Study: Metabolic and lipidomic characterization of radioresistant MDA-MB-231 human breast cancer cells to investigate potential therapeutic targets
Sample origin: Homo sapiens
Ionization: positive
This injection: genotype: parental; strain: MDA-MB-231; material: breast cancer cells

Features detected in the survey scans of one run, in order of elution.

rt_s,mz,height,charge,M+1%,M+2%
10,504.7,1.8e4,-,-,-
10,1070.8,1.5e4,-,-,-
10,831.3,1.3e4,-,-,-
10,1054.9,1.3e4,-,-,-
10,1060.5,1.2e4,-,-,-
10,670.0,1.2e4,-,-,-
10,849.2,1.1e4,-,-,-
10,638.6,1.1e4,-,-,-
10,1030.7,1.0e4,-,-,-
10,1131.3,1.0e4,-,-,-
10,797.7,1.9e4,-,-,-
10,750.3,1.8e4,-,-,-
10,631.4,1.7e4,-,-,-
10,630.9,1.7e4,-,-,-
10,776.2,1.7e4,-,-,-
10,643.0,1.5e4,-,-,-
10,596.7,1.4e4,-,-,-
10,807.6,1.3e4,-,-,-
10,959.0,1.3e4,1,94,-
10,1033.0,1.2e4,-,-,-
10,1089.9,1.2e4,-,-,-
10,645.0,1.2e4,-,-,-
10,839.0,1.2e4,-,-,-
10,779.1,1.0e4,-,-,-
10,1050.7,9.9e3,-,-,-
10,606.0,9.9e3,-,-,-
10,781.1,9.4e3,-,-,-
10,598.6,1.4e4,-,-,-
10,600.3,1.3e4,-,-,-
10,1169.7,1.1e4,-,-,-
10,906.1,1.1e4,-,-,-
10,484.9,1.1e4,-,-,-
10,1048.7,9.3e3,-,-,-
10,1024.7,9.3e3,-,-,-
10,595.8,2.1e4,-,-,-
10,612.7,2.1e4,-,-,-
10,719.7,2.0e4,-,-,-
10,792.7,1.8e4,-,-,-
10,896.4,1.6e4,-,-,-
10,687.3,1.5e4,-,-,-
10,1027.3,1.4e4,-,-,-
10,749.0,1.3e4,-,-,-
10,1028.8,1.2e4,-,-,-
10,1066.5,1.2e4,-,-,-
10,1088.9,1.1e4,-,-,-
10,974.7,1.0e4,-,-,-
10,624.9,2.1e4,-,-,-
10,825.1,1.9e4,1,73,-
10,798.3,1.9e4,-,-,-
10,1072.3,1.7e4,-,-,-
10,1057.6,1.6e4,-,-,-
10,791.2,1.5e4,-,-,-
10,1019.9,1.3e4,-,-,-
10,813.1,1.3e4,-,-,-
10,1016.6,1.2e4,-,-,-
10,1032.1,1.2e4,-,-,-
10,893.8,1.1e4,-,-,-
10,843.6,1.0e4,-,-,-
10,1035.6,1.9e4,-,-,-
10,686.4,1.7e4,-,-,-
10,1072.1,1.5e4,-,-,-
10,685.1,1.4e4,-,-,-
10,1080.3,1.4e4,-,-,-
10,648.3,1.3e4,-,-,-
10,1026.1,1.1e4,-,-,-
10,765.4,9.9e3,-,-,-
10,703.6,2.1e4,-,-,-
10,773.7,1.5e4,-,-,-
10,773.0,1.5e4,-,-,-
10,678.4,1.4e4,-,-,-
10,522.0,1.4e4,-,-,-
10,959.7,1.4e4,-,-,-
10,794.8,1.4e4,-,-,-
10,533.2,1.4e4,-,-,-
10,1041.9,1.3e4,-,-,-
10,1068.7,1.3e4,-,-,-
10,633.2,1.2e4,-,-,-
10,774.0,1.2e4,-,-,-
10,838.5,1.1e4,-,-,-
10,764.2,1.1e4,-,-,-
10,656.6,9.6e3,-,-,-
11,720.1,2.1e4,-,-,-
11,783.6,1.9e4,-,-,-
11,639.7,1.6e4,-,-,-
11,616.1,1.5e4,-,-,-
11,684.0,1.5e4,-,-,-
11,1044.8,1.4e4,-,-,-
11,628.0,1.4e4,-,-,-
11,1053.4,1.3e4,-,-,-
11,1087.2,1.3e4,-,-,-
11,657.1,1.2e4,-,-,-
11,679.7,1.2e4,-,-,-
11,582.8,1.2e4,-,-,-
11,769.2,1.2e4,-,-,-
11,959.0,1.2e4,-,-,-
11,581.1,1.1e4,-,-,-
11,521.3,1.0e4,-,-,-
11,607.9,2.0e4,-,-,-
11,624.0,1.9e4,-,-,-
11,791.1,1.9e4,-,-,-
11,630.9,1.7e4,-,-,-
11,1168.4,1.7e4,-,-,-
11,791.8,1.4e4,-,-,-
11,756.5,1.2e4,-,-,-
11,747.8,1.1e4,-,-,-
11,566.4,1.1e4,-,-,-
11,731.4,1.1e4,-,-,-
11,1156.5,9.8e3,-,-,-
11,849.5,9.5e3,-,-,-
11,797.2,1.7e4,-,-,-
11,791.5,1.7e4,-,-,-
11,825.6,1.6e4,-,-,-
11,986.0,1.5e4,-,-,-
11,1032.7,1.4e4,-,-,-
11,590.5,1.4e4,-,-,-
11,814.0,1.2e4,-,-,-
11,676.8,1.2e4,-,-,-
11,1058.5,1.1e4,-,-,-
11,587.0,1.1e4,-,-,-
11,1059.1,1.1e4,-,-,-
11,1070.9,1.1e4,-,-,-
11,1154.8,1.1e4,-,-,-
11,780.0,1.0e4,-,-,-
11,582.2,9.8e3,-,-,-
11,1109.4,9.4e3,-,-,-
11,735.5,2.1e4,-,-,-
11,718.8,1.8e4,-,-,-
11,1046.5,1.4e4,-,-,-
11,821.8,1.3e4,-,-,-
11,580.8,1.3e4,-,-,-
11,586.3,1.2e4,-,-,-
11,692.6,1.2e4,-,-,-
11,781.6,1.2e4,-,-,-
11,1112.2,1.2e4,-,-,-
11,1015.3,1.1e4,-,-,-
11,1053.9,1.0e4,-,-,-
11,1025.8,1.0e4,-,-,-
11,807.4,1.0e4,-,-,-
11,947.3,9.8e3,-,-,-
11,644.5,9.4e3,-,-,-
11,748.3,2.1e4,1,62,-
11,615.1,2.0e4,-,-,-
11,591.9,1.9e4,-,-,-
11,835.3,1.8e4,-,-,-
11,1043.8,1.7e4,-,-,-
11,1033.3,1.7e4,1,76,-
11,986.3,1.7e4,-,-,-
11,617.1,1.4e4,-,-,-
11,614.3,1.4e4,-,-,-
11,960.8,1.3e4,-,-,-
11,778.7,1.3e4,-,-,-
11,1073.3,1.2e4,-,-,-
11,647.1,1.2e4,-,-,-
11,590.3,1.1e4,-,-,-
11,659.0,1.1e4,-,-,-
11,850.4,1.1e4,-,-,-
11,828.0,1.1e4,-,-,-
11,632.8,1.1e4,-,-,-
11,1157.7,9.9e3,-,-,-
11,620.2,9.8e3,-,-,-
11,839.9,9.7e3,-,-,-
11,593.4,2.0e4,-,-,-
11,577.7,1.8e4,-,-,-
11,671.1,1.7e4,-,-,-
11,677.1,1.7e4,-,-,-
11,851.3,1.5e4,-,-,-
11,606.3,1.5e4,-,-,-
11,1056.0,1.5e4,-,-,-
11,598.8,1.4e4,-,-,-
11,1098.5,1.4e4,-,-,-
11,1039.3,1.4e4,-,-,-
11,830.6,1.3e4,-,-,-
11,841.0,1.2e4,-,-,-
11,664.4,1.2e4,-,-,-
11,1082.9,1.1e4,-,-,-
11,793.9,1.1e4,-,-,-
11,921.1,9.9e3,-,-,-
11,777.7,9.3e3,-,-,-
11,895.4,1.9e4,-,-,-
11,641.0,1.8e4,-,-,-
11,1028.8,1.4e4,-,-,-
11,648.8,1.3e4,-,-,-
11,632.4,1.3e4,-,-,-
11,1063.9,1.3e4,-,-,-
11,642.2,1.2e4,-,-,-
11,1062.4,1.2e4,-,-,-
11,823.4,1.1e4,-,-,-
11,1046.8,1.1e4,-,-,-
11,984.1,1.1e4,-,-,-
11,580.2,1.0e4,-,-,-
11,1069.3,1.0e4,-,-,-
11,1106.1,1.0e4,-,-,-
11,824.1,1.8e4,-,-,-
11,1015.5,1.6e4,-,-,-
11,754.5,1.6e4,-,-,-
11,1169.3,1.5e4,-,-,-
11,628.6,1.3e4,-,-,-
11,1042.1,1.3e4,-,-,-
11,1033.7,1.3e4,-,-,-
11,904.2,1.2e4,-,-,-
11,897.4,1.1e4,-,-,-
11,1130.6,1.1e4,-,-,-
11,840.1,9.8e3,-,-,-
11,1054.9,9.4e3,-,-,-
12,792.5,2.1e4,-,-,-
12,704.4,2.0e4,-,-,-
12,564.5,1.4e4,-,-,-
12,1039.9,1.4e4,-,-,-
12,807.8,1.1e4,-,-,-
12,731.7,9.7e3,-,-,-
12,985.1,1.8e4,-,-,-
12,850.6,1.4e4,-,-,-
12,793.1,1.3e4,-,-,-
12,598.2,1.3e4,-,-,-
12,669.1,1.3e4,-,-,-
12,1086.0,1.2e4,-,-,-
12,522.5,1.8e4,-,-,-
12,826.1,1.6e4,-,-,-
12,921.6,1.3e4,-,-,-
12,1169.6,1.3e4,-,-,-
12,1102.4,1.2e4,-,-,-
12,742.4,1.2e4,-,-,-
12,1007.2,1.1e4,-,-,-
12,629.4,1.0e4,-,-,-
12,693.3,9.8e3,-,-,-
12,596.9,1.6e4,-,-,-
12,692.7,1.4e4,-,-,-
12,826.6,1.2e4,-,-,-
12,1055.2,1.2e4,-,-,-
12,647.3,1.1e4,-,-,-
12,853.7,1.0e4,-,-,-
12,1007.7,9.9e3,-,-,-
12,633.8,9.9e3,-,-,-
12,822.1,1.9e4,-,-,-
12,1056.8,1.5e4,-,-,-
12,795.1,1.4e4,-,-,-
12,832.4,1.4e4,-,-,-
12,690.5,1.3e4,-,-,-
12,676.4,1.2e4,-,-,-
12,606.9,1.9e4,-,-,-
12,896.6,1.7e4,-,-,-
12,644.1,1.6e4,-,-,-
12,843.1,1.6e4,1,58,-
12,809.9,1.4e4,-,-,-
12,751.4,1.1e4,-,-,-
12,618.1,1.1e4,-,-,-
12,848.4,1.0e4,-,-,-
12,944.0,9.5e3,-,-,-
12,985.6,2.0e4,-,-,-
12,806.4,1.9e4,1,51,-
12,826.8,1.8e4,1,75,-
12,630.9,1.8e4,-,-,-
12,840.8,1.5e4,-,-,-
12,566.7,1.2e4,-,-,-
12,505.5,1.1e4,-,-,-
12,1110.4,1.0e4,-,-,-
12,657.5,9.9e3,-,-,-
12,650.9,9.8e3,-,-,-
12,679.5,9.7e3,-,-,-
12,794.5,2.0e4,-,-,-
12,793.3,1.6e4,-,-,-
12,776.6,1.6e4,-,-,-
12,1168.1,1.5e4,-,-,-
12,625.6,1.5e4,-,-,-
12,1027.9,1.4e4,1,96,-
12,643.3,1.4e4,-,-,-
12,813.8,1.4e4,-,-,-
12,562.7,1.4e4,-,-,-
12,1056.6,1.3e4,-,-,-
12,1027.0,1.2e4,-,-,-
12,685.9,1.2e4,-,-,-
12,485.2,1.1e4,-,-,-
12,845.4,1.1e4,-,-,-
12,703.7,1.5e4,-,-,-
12,780.4,1.4e4,1,71,-
12,705.7,1.4e4,-,-,-
12,622.1,1.1e4,-,-,-
12,1026.0,1.1e4,-,-,-
13,685.2,1.6e4,-,-,-
13,616.9,1.6e4,-,-,-
13,1044.5,1.4e4,-,-,-
13,1059.5,1.3e4,-,-,-
13,1028.1,1.3e4,-,-,-
13,825.5,1.3e4,-,-,-
13,643.9,1.2e4,-,-,-
13,1087.8,1.1e4,-,-,-
13,1076.2,1.0e4,-,-,-
13,906.5,9.3e3,-,-,-
13,690.2,9.3e3,-,-,-
13,986.4,2.0e4,-,-,-
13,1156.2,1.5e4,-,-,-
13,807.5,1.4e4,-,-,-
13,1033.7,1.4e4,-,-,-
13,599.2,1.3e4,-,-,-
13,582.9,1.3e4,-,-,-
13,793.6,1.2e4,-,-,-
13,1069.1,1.2e4,-,-,-
13,656.8,1.1e4,-,-,-
13,1054.4,1.1e4,-,-,-
13,638.2,1.1e4,-,-,-
13,1008.3,9.9e3,-,-,-
13,638.7,1.6e4,-,-,-
13,776.1,1.6e4,-,-,-
13,597.1,1.3e4,-,-,-
13,957.7,1.2e4,-,-,-
13,944.7,1.2e4,-,-,-
13,837.6,1.0e4,-,-,-
13,467.1,1.0e4,-,-,-
13,707.5,1.7e4,-,-,-
13,897.8,1.7e4,-,-,-
13,1155.7,1.6e4,-,-,-
13,564.5,1.6e4,-,-,-
13,591.5,1.6e4,-,-,-
13,794.8,1.5e4,-,-,-
13,1038.0,1.4e4,-,-,-
13,986.6,1.3e4,-,-,-
13,777.1,1.3e4,-,-,-
13,779.5,1.2e4,-,-,-
13,646.3,1.1e4,-,-,-
13,1025.2,1.0e4,-,-,-
13,1061.9,1.0e4,-,-,-
13,681.1,9.9e3,-,-,-
13,766.2,1.7e4,-,-,-
13,782.9,1.6e4,-,-,-
13,770.5,1.5e4,-,-,-
13,1068.6,1.5e4,-,-,-
13,633.2,1.4e4,-,-,-
13,1043.4,1.3e4,-,-,-
13,763.7,1.2e4,-,-,-
13,670.3,1.1e4,-,-,-
13,671.1,1.1e4,-,-,-
13,930.2,1.1e4,-,-,-
13,657.0,1.1e4,-,-,-
13,807.1,1.1e4,-,-,-
13,633.8,1.0e4,-,-,-
13,634.2,1.0e4,-,-,-
13,748.6,2.1e4,-,-,-
13,821.0,2.1e4,-,-,-
13,799.5,2.1e4,-,-,-
13,835.4,2.0e4,-,-,-
13,623.2,1.6e4,-,-,-
13,1169.3,1.4e4,-,-,-
13,918.5,1.3e4,-,-,-
13,848.9,1.3e4,-,-,-
13,1087.1,1.2e4,-,-,-
13,600.2,1.1e4,-,-,-
13,843.9,1.1e4,-,-,-
13,1101.7,9.7e3,-,-,-
13,810.2,1.7e4,-,-,-
13,776.1,1.6e4,-,-,-
13,685.0,1.6e4,-,-,-
13,1071.4,1.4e4,-,-,-
13,731.6,1.4e4,-,-,-
13,1044.9,1.3e4,-,-,-
13,522.2,1.3e4,-,-,-
13,1056.4,1.3e4,1,95,-
13,958.0,1.2e4,-,-,-
13,1045.4,1.1e4,-,-,-
13,984.6,1.1e4,-,-,-
13,882.0,1.1e4,-,-,-
13,1105.1,1.1e4,-,-,-
13,645.2,1.0e4,-,-,-
13,693.4,9.4e3,-,-,-
13,780.8,9.3e3,-,-,-
13,744.5,2.0e4,-,-,-
13,811.5,1.7e4,-,-,-
13,504.6,1.7e4,-,-,-
13,590.7,1.7e4,-,-,-
13,1072.4,1.6e4,-,-,-
13,680.0,1.6e4,-,-,-
13,826.6,1.5e4,-,-,-
13,622.8,1.4e4,-,-,-
13,639.3,1.3e4,-,-,-
13,632.5,1.3e4,-,-,-
13,1020.6,1.2e4,-,-,-
13,575.0,1.2e4,-,-,-
13,959.5,1.2e4,-,-,-
13,1128.4,9.6e3,-,-,-
14,810.8,2.0e4,-,-,-
14,704.5,2.0e4,-,-,-
14,778.0,1.8e4,-,-,-
14,836.5,1.5e4,-,-,-
14,1129.3,1.5e4,1,68,-
14,791.1,1.4e4,-,-,-
14,769.6,1.4e4,-,-,-
14,838.5,1.3e4,-,-,-
14,830.5,1.3e4,-,-,-
14,850.7,1.3e4,-,-,-
14,1099.3,1.2e4,-,-,-
14,1155.2,1.1e4,-,-,-
14,596.6,1.1e4,-,-,-
14,1039.4,1.1e4,-,-,-
14,774.4,2.1e4,-,-,-
14,780.6,1.9e4,-,-,-
14,626.2,1.9e4,-,-,-
14,730.5,1.8e4,-,-,-
14,537.2,1.7e4,-,-,-
14,1168.4,1.7e4,-,-,-
14,839.9,1.7e4,-,-,-
14,790.8,1.6e4,-,-,-
